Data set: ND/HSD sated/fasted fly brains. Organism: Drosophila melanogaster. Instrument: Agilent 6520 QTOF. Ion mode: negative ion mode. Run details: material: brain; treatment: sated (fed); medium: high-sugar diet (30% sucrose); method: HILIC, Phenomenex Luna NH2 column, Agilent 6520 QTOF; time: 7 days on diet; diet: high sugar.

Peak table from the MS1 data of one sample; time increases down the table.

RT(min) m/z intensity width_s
1.71 585.511 1.5e3 7
1.71 396.348 1.1e3 10
1.71 590.491 9.5e2 8
1.71 404.311 9.3e2 4
1.71 671.145 9.1e2 6
1.71 616.514 9.0e2 9
1.71 588.491 8.3e2 6
1.71 337.215 7.8e2 8
1.71 473.282 7.2e2 15
1.73 186.112 2.1e3 7
1.73 402.316 2.0e3 6
1.73 417.317 1.7e3 15
1.73 363.229 1.7e3 6
1.73 316.243 1.5e3 6
1.73 393.262 1.3e3 4
1.73 543.462 1.3e3 9
1.73 983.998 1.2e3 33
1.73 293.231 1.2e3 8
1.73 219.173 1.0e3 7
1.73 669.164 9.7e2 7
1.73 401.279 8.1e2 8
1.75 379.219 1.8e3 5
1.75 298.262 1.4e3 8
1.75 324.230 1.4e3 10
1.75 338.269 1.2e3 16
1.75 700.496 1.1e3 8
1.75 321.216 8.9e2 9
1.75 823.586 8.3e2 4
1.75 784.580 7.7e2 8
1.76 330.220 2.2e3 8
1.76 830.605 1.8e3 9
1.76 804.576 1.6e3 7
1.76 828.576 1.5e3 5
1.76 659.470 1.5e3 5
1.76 768.543 1.4e3 20
1.76 832.604 1.4e3 7
1.76 673.471 1.2e3 6
1.76 770.563 1.1e3 5
1.76 334.235 1.1e3 4
1.76 802.562 1.0e3 12
1.76 803.560 9.3e2 6
1.76 657.462 8.0e2 6
1.76 728.523 7.5e2 6
1.76 170.116 7.3e2 7
1.76 787.528 7.2e2 5
1.78 789.546 2.4e3 11
1.78 374.289 2.4e3 13
1.78 812.542 2.1e3 13
1.78 393.221 1.7e3 5
1.78 704.462 1.3e3 12
1.78 758.562 1.1e3 15
1.78 297.143 1.0e3 13
1.78 782.566 8.5e2 9
1.78 210.914 7.2e2 7
1.78 369.240 6.8e2 8
1.80 764.533 2.2e3 14
1.80 698.482 1.4e3 8
1.80 852.537 1.3e3 31
1.80 786.526 7.7e2 9
1.80 780.545 7.7e2 33
1.80 669.455 7.6e2 8
1.81 695.458 2.0e3 10
1.81 578.345 1.9e3 7
1.81 582.343 1.9e3 7
1.81 554.324 1.8e3 6
1.81 762.531 1.4e3 9
1.81 693.449 1.2e3 18
1.81 854.556 1.1e3 30
1.81 672.467 8.2e2 18
1.81 720.461 8.1e2 6
1.83 141.016 1.6e3 31
1.83 582.347 1.4e3 9
1.83 552.330 1.3e3 7
1.83 556.321 1.0e3 6
1.83 138.940 9.9e2 14
1.83 156.945 7.7e2 8
1.85 766.527 1.7e3 27
1.85 391.205 1.3e3 5
1.85 878.556 9.0e2 33
1.85 828.558 8.6e2 6
1.85 796.547 8.2e2 12
1.85 60.018 7.0e2 35
1.85 876.547 6.8e2 17
1.86 795.555 1.7e3 14
1.86 233.045 1.4e3 49
1.86 720.490 1.1e3 5
1.86 721.477 1.1e3 11
1.86 247.050 1.0e3 9
1.86 826.528 9.5e2 9
1.86 710.475 8.4e2 8
1.86 722.486 8.4e2 17
1.88 822.582 2.5e3 36
1.88 702.539 2.4e3 14
1.88 700.517 1.6e3 10
1.88 657.492 1.4e3 12
1.88 401.297 1.0e3 5
1.88 253.033 9.8e2 12
1.88 590.484 9.4e2 6
1.88 431.141 8.9e2 31
1.88 177.041 7.2e2 14
